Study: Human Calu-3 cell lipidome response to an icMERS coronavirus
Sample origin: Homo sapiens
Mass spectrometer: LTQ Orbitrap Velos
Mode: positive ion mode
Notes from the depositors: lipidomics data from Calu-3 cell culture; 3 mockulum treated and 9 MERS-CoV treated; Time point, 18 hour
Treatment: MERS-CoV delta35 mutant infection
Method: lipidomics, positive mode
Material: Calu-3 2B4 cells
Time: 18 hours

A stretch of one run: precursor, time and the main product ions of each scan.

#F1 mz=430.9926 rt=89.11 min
m/z 311.2830; 1.00 | 320.8274; 0.69 | 413.2971; 0.42 | 348.9694; 0.36 | 318.9048; 0.35 | 312.3696; 0.26 | 371.1744; 0.26 | 373.1078; 0.17 | 237.0983; 0.15 | 343.0162; 0.14 | 104.9221; 0.13 | 370.4039; 0.13 | 208.9825; 0.11 | 387.3156; 0.11 | 414.3479; 0.08 | 403.4251; 0.08 | 372.3289; 0.07 | 389.1757; 0.06

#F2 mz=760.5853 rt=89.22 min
m/z 183.9871; 1.00 | 742.6027; 0.34 | 700.6439; 0.17 | 743.6099; 0.17 | 679.2487; 0.11 | 703.1852; 0.09 | 675.4211; 0.08 | 702.5481; 0.08 | 701.7830; 0.06 | 524.7440; 0.05 | 724.7677; 0.05 | 678.2816; 0.05 | 698.7579; 0.04 | 699.8057; 0.04 | 676.1284; 0.03 | 716.2209; 0.03 | 313.2606; 0.03 | 588.4025; 0.03

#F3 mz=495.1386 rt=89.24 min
m/z 259.0641; 1.00 | 439.2021; 0.59 | 383.1398; 0.34 | 327.0770; 0.09

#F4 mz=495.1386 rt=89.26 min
m/z 259.0528; 1.00 | 439.2720; 0.78 | 477.4214; 0.18 | 435.2944; 0.09 | 476.4438; 0.09 | 413.3266; 0.07 | 410.2224; 0.04 | 434.6570; 0.04 | 437.3308; 0.03 | 478.4988; 0.03 | 459.5279; 0.03 | 383.1744; 0.03 | 407.3572; 0.03 | 438.4505; 0.02 | 309.2024; 0.02 | 323.3342; 0.02

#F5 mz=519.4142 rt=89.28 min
m/z 501.4774; 1.00 | 459.3573; 0.32 | 461.3150; 0.24 | 502.4361; 0.23 | 437.1531; 0.18 | 445.3681; 0.17 | 434.0912; 0.13 | 460.2916; 0.13 | 475.3215; 0.11 | 431.4518; 0.09 | 483.3800; 0.08 | 462.4100; 0.08 | 434.9388; 0.07 | 387.4106; 0.06 | 511.0144; 0.06 | 255.0805; 0.06 | 476.4593; 0.05 | 265.2631; 0.05

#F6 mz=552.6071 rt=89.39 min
m/z 535.4899; 1.00 | 534.5478; 0.76 | 496.3038; 0.47 | 296.3115; 0.32 | 470.2863; 0.21 | 495.2483; 0.16 | 492.4266; 0.15 | 493.2346; 0.14 | 494.2755; 0.13 | 313.1989; 0.08 | 467.1854; 0.08 | 497.3067; 0.08 | 471.2318; 0.07 | 270.1562; 0.07 | 468.1533; 0.05 | 517.5079; 0.05 | 297.3721; 0.04 | 491.5998; 0.04

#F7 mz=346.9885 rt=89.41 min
m/z 329.2372; 1.00 | 287.2516; 0.53 | 330.1350; 0.38 | 265.0987; 0.30 | 187.0226; 0.28 | 289.1469; 0.20 | 203.2084; 0.18 | 219.1766; 0.15 | 305.1589; 0.13 | 311.3473; 0.12 | 301.3150; 0.11 | 271.1900; 0.11 | 216.9884; 0.10 | 286.2694; 0.10 | 328.3586; 0.09 | 193.1163; 0.09 | 204.1020; 0.09 | 277.3346; 0.08

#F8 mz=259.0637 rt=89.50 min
m/z 216.9934; 1.00 | 241.1438; 0.53 | 156.8616; 0.37 | 240.1427; 0.18 | 216.1221; 0.15 | 201.0875; 0.14 | 242.1379; 0.13 | 199.1704; 0.13 | 177.0289; 0.11 | 231.1424; 0.11 | 215.1423; 0.10 | 203.2003; 0.07 | 173.1046; 0.06 | 213.1422; 0.06 | 116.0174; 0.05 | 185.0140; 0.05 | 147.0237; 0.05 | 134.9337; 0.05

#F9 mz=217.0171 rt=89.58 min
m/z 157.0479; 1.00 | 199.1090; 0.55 | 155.0161; 0.50 | 173.0540; 0.46 | 175.0165; 0.08 | 158.0115; 0.08 | 161.0491; 0.08 | 115.0105; 0.06 | 198.1581; 0.05 | 176.0307; 0.05 | 129.0063; 0.04 | 189.2062; 0.04 | 114.0906; 0.04 | 72.0650; 0.04 | 134.9830; 0.04 | 188.1761; 0.03 | 142.1573; 0.03 | 156.0552; 0.03

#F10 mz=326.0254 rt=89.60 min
m/z 266.9865; 1.00 | 224.9786; 0.56 | 223.9944; 0.22 | 267.0110; 0.18 | 266.0051; 0.13 | 98.9837; 0.13 | 249.9739; 0.12 | 267.9928; 0.08 | 233.0358; 0.05 | 163.0343; 0.04 | 174.9916; 0.03 | 216.9889; 0.03 | 153.0700; 0.03 | 245.1479; 0.02 | 197.0779; 0.02

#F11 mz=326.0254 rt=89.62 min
m/z 267.0347; 1.00 | 250.9466; 0.42 | 309.1958; 0.34 | 245.0736; 0.14 | 197.0206; 0.11 | 136.9990; 0.10 | 239.1733; 0.09 | 308.2127; 0.09 | 253.0996; 0.08 | 132.9765; 0.07 | 285.1187; 0.06 | 269.1616; 0.06 | 310.2081; 0.06 | 174.9760; 0.06 | 182.9642; 0.06 | 266.1082; 0.05 | 268.1081; 0.05 | 284.2654; 0.05

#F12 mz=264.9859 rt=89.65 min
m/z 222.9763; 1.00 | 264.9865; 0.44 | 223.9779; 0.16 | 221.9923; 0.07 | 247.2416; 0.06 | 97.1008; 0.03 | 109.1009; 0.03 | 95.0852; 0.03 | 135.1167; 0.03 | 149.1325; 0.02 | 247.9715; 0.02

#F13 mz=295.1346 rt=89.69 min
m/z 277.2538; 1.00 | 235.1843; 0.27 | 237.0844; 0.26 | 278.1664; 0.22 | 253.0732; 0.13 | 179.0265; 0.13 | 259.2558; 0.13 | 177.1387; 0.08 | 221.1423; 0.08 | 207.0782; 0.07 | 123.0298; 0.07 | 267.1654; 0.07 | 239.1177; 0.06 | 249.2736; 0.06 | 234.2013; 0.05 | 149.1523; 0.04 | 181.0357; 0.04 | 163.0852; 0.04

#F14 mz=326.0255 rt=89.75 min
m/z 266.9890; 1.00 | 266.0056; 0.44 | 224.9786; 0.33 | 223.9780; 0.07 | 222.9935; 0.04 | 265.0044; 0.03

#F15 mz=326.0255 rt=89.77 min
m/z 266.0243; 1.00 | 308.2342; 0.47 | 267.0738; 0.33 | 307.2454; 0.25 | 309.2521; 0.16 | 268.2099; 0.08 | 265.1917; 0.08 | 284.2085; 0.07 | 289.3150; 0.06 | 280.2819; 0.06 | 237.1213; 0.05 | 244.1122; 0.05 | 137.1774; 0.04 | 241.1137; 0.04 | 281.3395; 0.04 | 251.2152; 0.04 | 183.0565; 0.04 | 283.1737; 0.03

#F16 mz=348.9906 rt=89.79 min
m/z 331.3088; 1.00 | 267.0877; 0.46 | 289.2165; 0.24 | 291.2036; 0.24 | 330.2752; 0.18 | 187.0238; 0.10 | 261.2278; 0.10 | 305.2407; 0.10 | 235.1653; 0.07 | 313.1299; 0.07 | 189.1695; 0.06 | 332.2636; 0.06 | 249.1967; 0.06 | 233.1449; 0.06 | 278.2212; 0.05 | 307.2189; 0.05 | 275.2272; 0.05 | 321.3162; 0.05

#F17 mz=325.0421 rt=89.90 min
m/z 265.0321; 1.00 | 307.2885; 0.96 | 266.0460; 0.31 | 267.0904; 0.28 | 306.2389; 0.24 | 243.1109; 0.16 | 264.3148; 0.14 | 193.0772; 0.13 | 237.1999; 0.13 | 180.9851; 0.12 | 251.2217; 0.11 | 263.2435; 0.11 | 283.2908; 0.11 | 279.2030; 0.10 | 282.3178; 0.09 | 293.2448; 0.06 | 281.1179; 0.06 | 153.0822; 0.06

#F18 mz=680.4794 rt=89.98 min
m/z 662.5074; 1.00 | 663.5931; 0.54 | 620.4539; 0.42 | 624.5074; 0.33 | 622.4811; 0.26 | 595.3046; 0.23 | 598.1916; 0.17 | 623.3119; 0.16 | 644.6994; 0.14 | 621.4791; 0.14 | 599.1880; 0.11 | 636.4427; 0.10 | 510.9652; 0.09 | 553.3723; 0.08 | 635.4928; 0.08 | 645.6514; 0.08 | 550.3343; 0.08 | 568.4244; 0.08

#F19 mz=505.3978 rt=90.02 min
m/z 487.4515; 1.00 | 496.8650; 0.45 | 445.2600; 0.39 | 488.4045; 0.27 | 461.1583; 0.17 | 420.1028; 0.16 | 447.2690; 0.16 | 423.1025; 0.16 | 431.3023; 0.14 | 443.4281; 0.09 | 421.0925; 0.08 | 448.3000; 0.08 | 463.4429; 0.07 | 497.5180; 0.07 | 446.1028; 0.07 | 469.4583; 0.07 | 275.0619; 0.06 | 429.3321; 0.05

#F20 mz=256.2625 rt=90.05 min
m/z 238.1310; 1.00 | 239.2548; 0.81 | 196.0679; 0.40 | 198.1482; 0.23 | 210.1529; 0.21 | 214.1414; 0.18 | 196.9433; 0.15 | 220.1354; 0.13 | 199.1054; 0.11 | 175.1707; 0.09 | 221.2708; 0.09 | 137.1703; 0.09 | 224.2830; 0.08 | 194.2245; 0.08 | 181.1930; 0.08 | 142.0902; 0.07 | 212.1469; 0.06 | 120.9474; 0.06

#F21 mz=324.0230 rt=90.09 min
m/z 306.2184; 1.00 | 264.0458; 0.76 | 305.2404; 0.69 | 265.0364; 0.37 | 307.2307; 0.29 | 239.1013; 0.23 | 266.0882; 0.21 | 263.1455; 0.17 | 235.1911; 0.15 | 282.1326; 0.13 | 179.1416; 0.13 | 209.2168; 0.10 | 236.0915; 0.10 | 277.3403; 0.09 | 281.2349; 0.08 | 179.9625; 0.08 | 287.2195; 0.06 | 207.1153; 0.06

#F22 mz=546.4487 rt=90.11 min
m/z 529.4402; 1.00 | 528.5438; 0.53 | 486.2169; 0.23 | 447.4527; 0.22 | 460.8191; 0.11 | 488.3911; 0.11 | 487.3120; 0.09 | 461.6546; 0.07 | 489.3245; 0.07 | 401.2892; 0.06 | 459.4502; 0.06 | 463.6804; 0.06 | 527.5942; 0.06 | 464.4401; 0.06 | 501.8263; 0.05 | 295.1777; 0.05 | 505.4296; 0.05 | 537.9847; 0.04

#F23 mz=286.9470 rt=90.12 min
m/z 104.9919; 1.00 | 177.0671; 0.11 | 205.0441; 0.02 | 204.9570; 0.02

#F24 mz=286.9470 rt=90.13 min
m/z 104.9227; 1.00 | 269.1675; 0.44 | 268.2525; 0.23 | 228.8874; 0.22 | 205.0905; 0.21 | 227.0632; 0.20 | 270.1795; 0.13 | 177.1620; 0.12 | 245.1620; 0.12 | 243.1539; 0.09 | 213.1974; 0.07 | 241.2479; 0.07 | 231.2191; 0.06 | 208.9342; 0.06 | 251.2211; 0.05 | 226.1626; 0.04 | 211.2315; 0.04 | 259.2779; 0.04
